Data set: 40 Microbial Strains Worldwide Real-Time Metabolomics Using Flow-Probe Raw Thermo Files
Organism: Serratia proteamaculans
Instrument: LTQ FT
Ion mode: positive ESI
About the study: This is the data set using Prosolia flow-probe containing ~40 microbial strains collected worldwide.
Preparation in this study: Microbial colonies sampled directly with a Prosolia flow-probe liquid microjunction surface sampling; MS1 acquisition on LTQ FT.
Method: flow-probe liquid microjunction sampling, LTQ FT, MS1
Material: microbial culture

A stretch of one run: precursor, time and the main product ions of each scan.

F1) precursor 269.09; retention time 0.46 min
250.98 5, 251.96 18, 252.89 100, 253.88 28, 254.82 21, 255.82 6

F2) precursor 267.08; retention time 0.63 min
248.94 26, 249.92 15, 250.90 100, 251.91 26, 252.89 28, 253.87 8, 266.89 6

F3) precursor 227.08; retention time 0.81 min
208.89 100, 209.90 31, 210.87 75, 211.88 12, 212.85 17

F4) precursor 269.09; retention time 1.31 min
250.95 5, 251.93 17, 252.89 100, 253.89 23, 254.87 20, 255.88 6

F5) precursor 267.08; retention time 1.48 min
248.94 26, 249.95 15, 250.91 100, 251.89 25, 252.89 27, 253.87 8, 266.89 7

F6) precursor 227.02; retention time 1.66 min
208.88 100, 209.90 33, 210.87 71, 211.84 15, 212.95 17

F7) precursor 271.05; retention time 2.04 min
252.90 7, 253.87 100, 254.86 92, 255.85 24, 256.83 10

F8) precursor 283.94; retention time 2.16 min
264.97 65, 265.96 45, 266.96 100, 267.95 27, 268.91 27

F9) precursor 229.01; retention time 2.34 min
209.98 10, 210.88 100, 211.90 8, 212.87 29, 228.91 10

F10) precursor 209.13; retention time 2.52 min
190.87 100, 191.87 18, 192.85 34, 193.98 9, 208.87 20

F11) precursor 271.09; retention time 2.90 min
252.90 8, 253.89 100, 254.86 94, 255.84 25, 256.92 9

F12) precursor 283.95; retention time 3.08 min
264.92 65, 265.96 44, 266.94 100, 267.93 29, 268.92 28

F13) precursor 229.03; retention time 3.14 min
209.90 13, 210.86 100, 211.98 9, 212.88 30, 228.90 11

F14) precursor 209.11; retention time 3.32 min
190.88 100, 191.90 18, 192.88 36, 193.96 13, 208.85 19

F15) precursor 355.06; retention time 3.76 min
266.91 93, 268.02 22, 269.00 7, 284.82 100, 285.92 25, 339.09 8

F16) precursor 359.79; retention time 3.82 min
327.00 17, 340.99 100, 342.05 38, 342.90 9

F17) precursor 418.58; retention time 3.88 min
330.04 15, 347.69 14, 401.00 100, 403.01 55

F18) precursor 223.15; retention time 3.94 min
72.93 14, 178.90 4, 193.04 11, 194.99 13, 204.93 40, 205.96 7, 206.94 100, 208.05 22, 208.99 49, 209.91 6, 210.96 19, 222.96 6

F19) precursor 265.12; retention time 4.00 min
248.90 100, 249.88 20, 250.97 21, 251.93 5
